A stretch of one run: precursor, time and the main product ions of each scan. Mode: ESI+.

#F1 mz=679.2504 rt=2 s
strong (>30%): 337.103 365.134
medium (5-30%): 338.104 366.139
weak (<5%): 367.148

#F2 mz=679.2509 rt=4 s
strong (>30%): 337.105 365.134
medium (5-30%): 338.103 366.138

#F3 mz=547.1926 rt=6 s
strong (>30%): 337.104
medium (5-30%): 233.074 338.104
weak (<5%): 339.108

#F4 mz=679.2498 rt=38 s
strong (>30%): 337.104 365.134
medium (5-30%): 338.106 366.138
weak (<5%): 367.140

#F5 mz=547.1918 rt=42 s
strong (>30%): 337.102
medium (5-30%): 233.079 338.104 339.109
weak (<5%): 234.077

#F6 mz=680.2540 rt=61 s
strong (>30%): 337.103 365.135
medium (5-30%): 338.107 366.137

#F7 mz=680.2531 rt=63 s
strong (>30%): 337.104 365.134
medium (5-30%): 338.107 366.138

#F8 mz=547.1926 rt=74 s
strong (>30%): 337.105
medium (5-30%): 233.080 338.109 339.106
weak (<5%): 237.106 261.113 296.867 337.017 493.120

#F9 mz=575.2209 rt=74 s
strong (>30%): 337.102 365.134
medium (5-30%): 261.110 262.109 283.133 296.095 336.845 338.106 360.061 366.137 367.155 368.962 384.736 389.854 396.105 416.944 419.173 434.948 473.096 476.945 516.804

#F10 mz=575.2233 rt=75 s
strong (>30%): 337.100 365.134
medium (5-30%): 105.028 149.057 233.068 243.102 255.109 261.111 262.109 263.122 338.107 364.949 366.140 376.083 393.049 422.757 490.385 529.188 545.265

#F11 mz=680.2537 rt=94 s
strong (>30%): 337.104 365.136
medium (5-30%): 338.105 366.138
weak (<5%): 367.141

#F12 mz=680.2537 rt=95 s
strong (>30%): 337.103 365.135
medium (5-30%): 338.105 366.135
weak (<5%): 367.137

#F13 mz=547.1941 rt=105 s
strong (>30%): 337.104
medium (5-30%): 233.076 338.103 339.110
weak (<5%): 105.032 155.069 253.009 300.826 337.057 338.177 365.137 370.922 414.961 488.756

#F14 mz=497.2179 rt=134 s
strong (>30%): 337.103
medium (5-30%): 138.954 235.008 266.879 269.087 308.859 326.090 335.144 338.107 339.112 349.865 365.131 377.873 402.430 420.404 420.988 451.193 455.139

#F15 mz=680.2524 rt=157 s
strong (>30%): 337.102 365.135
medium (5-30%): 338.107 366.135
weak (<5%): 243.098

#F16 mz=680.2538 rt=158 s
strong (>30%): 337.103 365.134
medium (5-30%): 338.106 366.138

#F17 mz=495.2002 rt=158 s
strong (>30%): 337.101 338.109
medium (5-30%): 178.005 179.003 181.076 194.058 238.881 250.947 255.104 264.927 267.145 288.065 321.210 337.058 386.984 399.984 407.924 455.099 471.006 479.245 493.150

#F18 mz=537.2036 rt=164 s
strong (>30%): 337.105
medium (5-30%): 149.056 225.115 243.017 338.109 365.132 366.137
weak (<5%): 223.096 226.105 252.945 290.070 345.056 346.095 346.970 375.065 386.973 429.021 521.202

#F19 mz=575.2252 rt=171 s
strong (>30%): 337.102 365.135
medium (5-30%): 182.122 221.064 224.095 233.085 234.079 261.105 300.004 303.039 338.106 339.108 358.077 362.969 366.137 377.067 389.019 393.061 423.310 506.923 521.173 530.122

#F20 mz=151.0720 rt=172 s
strong (>30%): 105.034 135.104
medium (5-30%): 98.988 134.095 149.057
weak (<5%): 106.066 107.072 117.070 120.079 135.958

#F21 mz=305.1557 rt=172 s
strong (>30%): 305.156
medium (5-30%): 109.102 121.066 122.037 137.063 141.066 147.043 149.136 153.066 158.026 161.051 171.068 189.042 190.052 192.885 201.038 219.103 221.031 235.082 259.053 261.027
weak (<5%): 215.078

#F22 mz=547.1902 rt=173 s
strong (>30%): 337.104 338.107
medium (5-30%): 233.079 339.115
weak (<5%): 98.972 105.040 134.116 213.109 222.070 271.168 344.951

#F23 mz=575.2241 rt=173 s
strong (>30%): 337.101 365.134
medium (5-30%): 233.079 261.108 262.108 326.087 338.114 339.110 366.143 375.120
weak (<5%): 265.109 274.091 289.111 297.089 309.094 325.913 349.117 367.156 409.064 435.059 437.106 460.905

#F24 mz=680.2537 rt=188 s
strong (>30%): 337.104 365.135
medium (5-30%): 338.107 366.138
weak (<5%): 367.141

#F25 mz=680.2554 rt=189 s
strong (>30%): 337.104 365.135
medium (5-30%): 338.107 366.139

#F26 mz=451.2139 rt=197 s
strong (>30%): 393.211 451.215
medium (5-30%): 105.037 118.038 181.090 201.047 215.112 223.093 233.084 241.050 253.937 263.082 268.162 271.092 287.132 291.047 309.096 343.005 346.972 356.096 391.213 394.216

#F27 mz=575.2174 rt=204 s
strong (>30%): 337.104 365.133
medium (5-30%): 139.029 143.082 149.053 181.049 209.071 233.078 239.051 261.108 263.021 263.123 265.139 271.023 279.118 305.094 319.125 338.109 355.105 365.238 366.136 379.690

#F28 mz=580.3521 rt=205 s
strong (>30%): 267.155 337.103
medium (5-30%): 87.045 121.102 133.086 249.113 265.102 265.136 267.121 268.155 325.174 338.108 339.107 365.130 366.140 417.156
weak (<5%): 87.062 232.073 327.095 366.064 393.220 525.288

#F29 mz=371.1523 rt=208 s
strong (>30%): 197.069 215.075 231.053 233.086 249.063
medium (5-30%): 105.032 149.061 179.056 193.035 195.031 198.075 199.060 213.041 216.077 217.074 234.087 235.080 353.143 369.183 371.156
weak (<5%): 171.051 177.018

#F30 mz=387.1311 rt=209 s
strong (>30%): 213.045 231.053 249.065
medium (5-30%): 193.041 195.034 215.039 232.055 233.072
weak (<5%): 99.046 105.038 136.077 139.008 147.119 163.081 186.064 211.005 211.047 221.114 228.106 229.013 233.041 255.013

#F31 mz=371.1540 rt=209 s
strong (>30%): 213.041 215.076 231.053 233.085 249.064
medium (5-30%): 105.042 149.058 161.065 179.057 189.091 193.036 195.030 197.066 198.080 216.080 217.076 233.058 234.091 307.133 313.102 353.142 369.230

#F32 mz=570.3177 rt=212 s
strong (>30%): 249.111 570.316
medium (5-30%): 134.091 191.101 217.081 219.103 242.068 253.141 271.071 285.101 324.142 337.107 366.141 370.140 408.163 430.208 537.245
weak (<5%): 173.092 181.049 235.091 359.115 363.192

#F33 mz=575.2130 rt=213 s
strong (>30%): 261.108 337.103 365.137 575.207
medium (5-30%): 103.038 107.083 155.069 249.114 262.111 265.140 315.092 338.106 366.136 379.442 392.958 414.500 449.102 506.723
weak (<5%): 243.130 265.178 352.102 383.101

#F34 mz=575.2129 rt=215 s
strong (>30%): 337.101 365.137 575.206
medium (5-30%): 155.071 249.110 250.111 261.103 262.110 267.160 286.068 291.117 296.074 308.153 366.143
weak (<5%): 134.083 149.062 233.082 265.138 338.107 367.149 369.025 503.092

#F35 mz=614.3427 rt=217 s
strong (>30%): 249.111 267.152 268.158 614.347
medium (5-30%): 149.060 167.071 181.047 193.089 195.073 269.130 303.115 337.103 337.676 352.152 356.137 359.100 365.132 367.132 369.216 391.136 515.167 565.133

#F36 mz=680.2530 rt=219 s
strong (>30%): 337.103 365.135
medium (5-30%): 338.107 366.137

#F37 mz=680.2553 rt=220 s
strong (>30%): 337.103 365.135
medium (5-30%): 338.109 366.138

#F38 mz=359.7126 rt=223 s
strong (>30%): 105.033 163.075
medium (5-30%): 89.060 133.090 140.039 164.076 177.111 179.003 181.048 218.097 229.125 245.044 315.145 331.203
weak (<5%): 113.097 163.123 181.128 201.100 277.937 306.156 321.120 343.122

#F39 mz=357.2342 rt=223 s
strong (>30%): 105.034 163.076
medium (5-30%): 113.060 116.079 131.025 133.088 147.115 181.047 199.082 212.066 217.068 221.118 237.122 249.947 256.969 269.066 295.113 313.201 331.212 337.171 337.669 355.282

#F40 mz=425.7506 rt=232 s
strong (>30%): 89.065 102.066 133.084 162.974 167.069 175.102 180.989 181.078 199.001 209.081 231.107 237.053 239.149 247.081 249.097 253.075 265.156 283.173 327.193 379.164 403.214 423.200

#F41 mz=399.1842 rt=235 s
strong (>30%): 211.090 229.091 247.101
medium (5-30%): 191.076 193.072 212.092 230.091 231.090 248.104 249.101 381.176 382.175 399.184
weak (<5%): 137.049 155.054 173.064 175.084 213.076 263.076

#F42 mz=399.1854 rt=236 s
strong (>30%): 211.091 229.091 247.101
medium (5-30%): 191.078 193.070 212.095 230.093 231.089 248.102 249.100 381.174 399.182

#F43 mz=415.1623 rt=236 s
strong (>30%): 227.058 245.068 263.078
medium (5-30%): 189.043 209.049 246.073 281.089
weak (<5%): 171.034 210.048 228.063 264.080

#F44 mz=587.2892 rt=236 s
strong (>30%): 399.185
medium (5-30%): 229.091 247.101 381.174 400.187 401.185
weak (<5%): 248.104 382.174

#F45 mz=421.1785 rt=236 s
strong (>30%): 233.074
medium (5-30%): 97.102 149.058 152.992 162.979 180.988 181.048 227.056 229.094 231.044 231.077 233.117 235.127 249.060 249.091 249.116 251.074 252.093 337.165 339.173 383.130 383.166

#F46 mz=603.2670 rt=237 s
strong (>30%): 245.069 263.079 415.162
medium (5-30%): 227.059 264.081 281.089 416.163 417.167 433.174
weak (<5%): 246.075

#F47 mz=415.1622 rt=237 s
strong (>30%): 227.058 245.069 263.079
medium (5-30%): 189.044 209.049 246.071 264.082 281.092
weak (<5%): 153.021 171.033 207.053 210.050 228.061 229.090 247.102 265.081

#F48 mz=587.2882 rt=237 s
strong (>30%): 399.185 400.188
medium (5-30%): 247.100 263.078 381.174 401.184 415.162
weak (<5%): 229.092 245.065 382.173

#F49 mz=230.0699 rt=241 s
strong (>30%): 105.034 149.060 215.023
medium (5-30%): 77.038 106.036 150.065 160.991 179.000 197.009
weak (<5%): 77.019 147.983 164.028 213.094 216.023

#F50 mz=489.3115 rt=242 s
strong (>30%): 233.077 279.069
medium (5-30%): 178.121 181.053 183.030 185.082 197.044 215.019 221.118 224.054 234.082 251.080 266.068 269.082 279.125 280.147 281.021 281.073 281.131 282.079 283.078 285.065

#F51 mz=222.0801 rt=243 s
strong (>30%): 105.034 199.044 200.045
medium (5-30%): 106.036 119.036 145.015 149.060 165.060 181.033 182.038 183.033 189.039 201.040
weak (<5%): 85.014 101.021 119.081 133.103 163.023 164.022 165.019 207.049

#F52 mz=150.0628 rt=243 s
strong (>30%): 77.039 105.034
medium (5-30%): 78.041 78.077 106.036 135.103
weak (<5%): 95.051 105.074 121.081

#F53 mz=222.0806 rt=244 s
strong (>30%): 105.034 181.033 199.044
medium (5-30%): 147.049 149.065 163.022 164.026 173.024 183.029 200.051 201.044 207.050
weak (<5%): 77.039 101.022 102.023 105.075 119.040 122.035 135.041 145.020 165.023 191.076

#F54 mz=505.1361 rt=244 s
strong (>30%): 215.021 249.043 267.053 285.064 295.049 295.147 313.061
medium (5-30%): 160.986 179.001 181.050 181.080 197.009 233.078 234.084 268.061 269.086 286.070 293.093 293.131 295.112 378.093 405.181

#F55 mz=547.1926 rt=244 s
strong (>30%): 337.103
medium (5-30%): 181.049 233.077 338.107

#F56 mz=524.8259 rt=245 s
strong (>30%): 181.050
medium (5-30%): 133.082 141.052 177.056 185.079 193.075 199.059 208.107 247.083 311.186 312.115 325.087 337.101 340.123 353.001 367.097 375.133 390.011 419.091 421.155 440.028 465.097

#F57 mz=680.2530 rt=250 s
strong (>30%): 337.103 365.135
medium (5-30%): 338.105 366.137
weak (<5%): 367.141

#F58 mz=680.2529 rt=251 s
strong (>30%): 337.104 365.134
medium (5-30%): 338.109 366.137
weak (<5%): 367.140

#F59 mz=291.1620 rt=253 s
strong (>30%): 193.090
medium (5-30%): 139.058 155.040 175.082 191.060 194.093 195.088 209.068 215.017 231.105 255.143 273.155
weak (<5%): 157.066 173.055 207.103 210.082 213.095 267.145

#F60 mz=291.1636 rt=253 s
strong (>30%): 193.091
medium (5-30%): 173.050 175.081 191.057 194.092 195.087 209.071 231.106 273.154 274.154
weak (<5%): 148.973 157.072 177.077 210.888 255.142 257.131

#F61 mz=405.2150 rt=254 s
strong (>30%): 209.068
medium (5-30%): 125.063 155.036 173.048 191.059 210.075 227.082 251.127 337.104
weak (<5%): 123.044 181.045 183.096 192.080 209.108 215.020 238.075 247.122 263.164 287.117 289.130

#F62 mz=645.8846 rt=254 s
strong (>30%): 149.060 177.111 337.105
medium (5-30%): 129.068 133.085 150.062 151.039 164.107 178.119 188.104 209.118 283.162 305.138 332.147 333.153 335.102 335.177 365.135 392.169 479.153 564.419 569.771

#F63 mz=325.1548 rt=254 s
strong (>30%): 191.059 209.070
medium (5-30%): 93.072 105.040 108.997 139.077 149.061 155.046 170.017 173.022 173.047 198.969 211.069 213.096 218.918 224.157 235.082 247.087 264.916 305.177 315.137 323.148

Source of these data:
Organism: Homo sapiens
MS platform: maXis
Study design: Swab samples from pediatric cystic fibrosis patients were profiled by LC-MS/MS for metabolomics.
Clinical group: pediatric cystic fibrosis
Method: maXis LC-MS/MS
Dataset: Pediatric CF samples
Tags: Cystic fibrosis, pediatric
Accession: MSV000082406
